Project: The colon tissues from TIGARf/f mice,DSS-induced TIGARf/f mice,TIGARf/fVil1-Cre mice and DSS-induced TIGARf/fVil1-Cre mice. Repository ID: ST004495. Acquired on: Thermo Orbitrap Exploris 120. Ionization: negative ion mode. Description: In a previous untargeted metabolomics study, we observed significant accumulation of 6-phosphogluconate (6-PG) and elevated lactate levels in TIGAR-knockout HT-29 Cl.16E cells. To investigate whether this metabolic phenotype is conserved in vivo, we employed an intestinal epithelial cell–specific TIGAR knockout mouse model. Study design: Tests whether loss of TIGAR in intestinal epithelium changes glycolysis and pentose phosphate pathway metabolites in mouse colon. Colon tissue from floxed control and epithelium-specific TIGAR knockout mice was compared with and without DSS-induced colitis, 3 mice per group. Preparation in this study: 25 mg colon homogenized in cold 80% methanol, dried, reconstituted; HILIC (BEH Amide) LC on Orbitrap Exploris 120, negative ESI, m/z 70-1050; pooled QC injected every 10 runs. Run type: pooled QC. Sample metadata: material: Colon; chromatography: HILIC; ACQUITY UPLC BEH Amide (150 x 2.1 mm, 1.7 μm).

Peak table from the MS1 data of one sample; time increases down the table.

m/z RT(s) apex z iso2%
763.9850 449 2.2e4 1 20
693.9446 449 2.2e4 - -
677.9720 449 2.2e4 - -
415.9912 449 8.8e4 1 6
431.9648 449 5.9e4 1 8
592.9940 449 4.9e4 - -
608.9675 449 4.1e4 1 11
571.0092 449 3.2e4 1 -
523.9904 449 3.1e4 1 -
482.0243 449 2.5e4 - -
502.0063 449 2.5e4 - -
679.0085 449 2.1e4 1 -
468.0324 450 1.8e5 1 4
663.0485 450 6.0e4 1 -
490.0145 450 5.0e4 - -
402.9965 450 2.4e4 - -
685.0256 450 2.3e4 1 -
604.0587 450 2.3e4 - -
486.0447 450 9.8e4 1 4
672.2357 450 4.5e4 1 13
543.0636 454 6.9e4 - -
542.0807 454 5.8e4 1 -
563.0322 455 5.0e4 - -
501.0751 456 3.4e4 1 -
523.0573 456 2.8e4 1 -
431.0330 457 3.0e4 1 -
428.0587 457 5.6e4 - -
532.0443 457 3.1e4 - -
450.0407 458 3.8e4 - -
495.0860 458 4.0e4 1 9
408.0149 459 6.8e4 1 12
582.1224 459 1.9e4 1 -
429.9962 459 5.1e4 1 9
560.1406 459 3.1e4 1 -
573.0753 460 3.4e4 1 -
399.0951 460 2.2e4 - -
516.0538 461 8.5e4 1 -
558.0637 461 4.1e4 1 -
443.1404 461 4.0e4 1 -
498.0431 461 3.6e4 - -
